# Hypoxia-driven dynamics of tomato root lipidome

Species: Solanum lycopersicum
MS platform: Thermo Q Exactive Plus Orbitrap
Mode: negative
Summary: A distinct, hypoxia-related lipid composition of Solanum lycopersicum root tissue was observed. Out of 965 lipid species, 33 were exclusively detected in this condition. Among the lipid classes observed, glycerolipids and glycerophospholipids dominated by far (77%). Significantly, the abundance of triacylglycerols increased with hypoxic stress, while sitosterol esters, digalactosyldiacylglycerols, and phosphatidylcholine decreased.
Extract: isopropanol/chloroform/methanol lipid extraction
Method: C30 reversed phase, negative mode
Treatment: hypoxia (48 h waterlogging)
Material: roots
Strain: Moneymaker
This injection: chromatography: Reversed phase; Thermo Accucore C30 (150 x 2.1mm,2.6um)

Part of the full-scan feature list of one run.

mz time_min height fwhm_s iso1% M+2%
115.0387 1.02 1.8e5 11 - -
299.1865 1.02 1.7e5 14 - -
353.1974 1.02 1.7e5 9 - -
331.1051 1.02 1.7e5 9 - -
168.0294 1.02 1.7e5 8 - -
373.1870 1.02 1.7e5 9 - -
297.1347 1.02 1.6e5 14 - -
183.0656 1.02 1.6e5 16 - -
122.0234 1.02 1.6e5 16 - -
379.1613 1.02 1.6e5 11 - -
253.0928 1.02 1.5e5 8 - -
355.1765 1.02 1.5e5 19 - -
337.1663 1.02 1.4e5 14 - -
369.1921 1.02 1.3e5 11 - -
343.1765 1.02 1.2e5 9 - -
389.1822 1.02 1.2e5 11 - -
475.1810 1.02 1.2e5 11 - -
169.0498 1.02 1.2e5 11 - -
127.0388 1.02 1.1e5 53 - -
193.0500 1.04 5.5e5 9 - -
183.1020 1.04 4.6e5 13 - -
181.0863 1.04 4.1e5 9 - -
135.0439 1.04 3.7e5 6 - -
311.1867 1.04 3.6e5 13 - -
135.0287 1.04 3.5e5 13 - -
305.1184 1.04 3.5e5 13 - -
118.0497 1.04 3.3e5 6 - -
385.1882 1.04 3.0e5 8 - -
207.0658 1.04 2.9e5 13 - -
156.0656 1.04 2.9e5 6 - -
209.0815 1.04 2.8e5 11 - -
303.1452 1.04 2.7e5 14 - -
179.0279 1.04 2.7e5 6 - -
285.1710 1.04 2.6e5 13 - -
425.1820 1.04 2.2e5 8 - -
259.1552 1.04 2.0e5 11 - -
261.0982 1.04 1.9e5 13 - -
343.1400 1.04 1.9e5 11 - -
321.1711 1.04 1.8e5 13 - -
281.1397 1.04 1.6e5 11 - -
197.1178 1.04 1.6e5 14 - -
163.0326 1.04 1.6e5 6 - -
323.1506 1.04 1.5e5 14 - -
171.9462 1.04 1.4e5 21 - -
128.0341 1.04 1.1e5 14 - -
371.2077 1.04 1.0e5 8 - -
224.0561 1.04 9.6e4 13 - -
295.1552 1.07 5.6e5 16 - -
150.0009 1.07 4.0e5 9 - -
153.0911 1.07 2.4e5 8 - -
125.0959 1.07 2.2e5 11 - -
225.0554 1.07 2.1e5 8 - -
615.2818 1.07 2.0e5 6 - -
312.1821 1.07 1.9e5 6 - -
105.0179 1.07 1.5e5 13 - -
301.2023 1.07 1.4e5 14 - -
152.0343 1.09 4.7e5 8 - -
711.3606 1.09 4.6e5 6 - -
243.1601 1.09 4.4e5 14 - -
329.1332 1.09 4.0e5 8 - -
315.1815 1.09 3.6e5 14 - -
101.0593 1.09 2.6e5 19 - -
130.0862 1.09 2.4e5 8 - -
174.0400 1.09 2.4e5 9 - -
497.2609 1.09 1.2e5 6 - -
214.0506 1.12 5.5e5 8 - -
333.1709 1.12 3.1e5 11 - -
551.1796 1.12 2.4e5 6 - -
115.0023 1.12 2.4e5 22 - -
166.0501 1.12 1.7e5 14 - -
299.1501 1.15 5.2e5 16 18 -
314.1612 1.15 5.1e5 6 - -
421.2084 1.15 5.0e5 8 - -
152.0706 1.15 5.0e5 6 - -
319.1763 1.15 4.2e5 8 - -
456.1878 1.15 3.2e5 8 - -
337.1274 1.15 3.2e5 8 - -
329.1972 1.15 1.9e5 13 - -
538.1151 1.15 1.9e5 6 - -
423.1639 1.15 1.9e5 6 - -
209.1543 1.15 1.8e5 10 - -
213.1492 1.15 1.8e5 10 - -
166.0626 1.15 1.3e5 6 - -
291.1607 1.15 8.0e4 11 - -
351.1819 1.15 6.8e4 6 - -
340.2130 1.17 5.2e5 10 - -
392.0938 1.17 4.5e5 8 - -
257.1759 1.17 4.5e5 6 - -
325.1659 1.17 4.0e5 6 - -
296.1504 1.17 3.9e5 10 - -
207.1385 1.17 3.9e5 8 - -
231.1599 1.17 3.9e5 6 - -
343.2129 1.17 3.6e5 17 - -
661.3579 1.17 3.3e5 8 - -
577.3389 1.17 2.7e5 5 - -
279.1603 1.17 2.6e5 14 - -
341.1605 1.17 2.5e5 8 - -
380.2807 1.17 2.3e5 5 - -
283.1917 1.17 2.3e5 8 - -
318.1921 1.17 2.2e5 6 - -
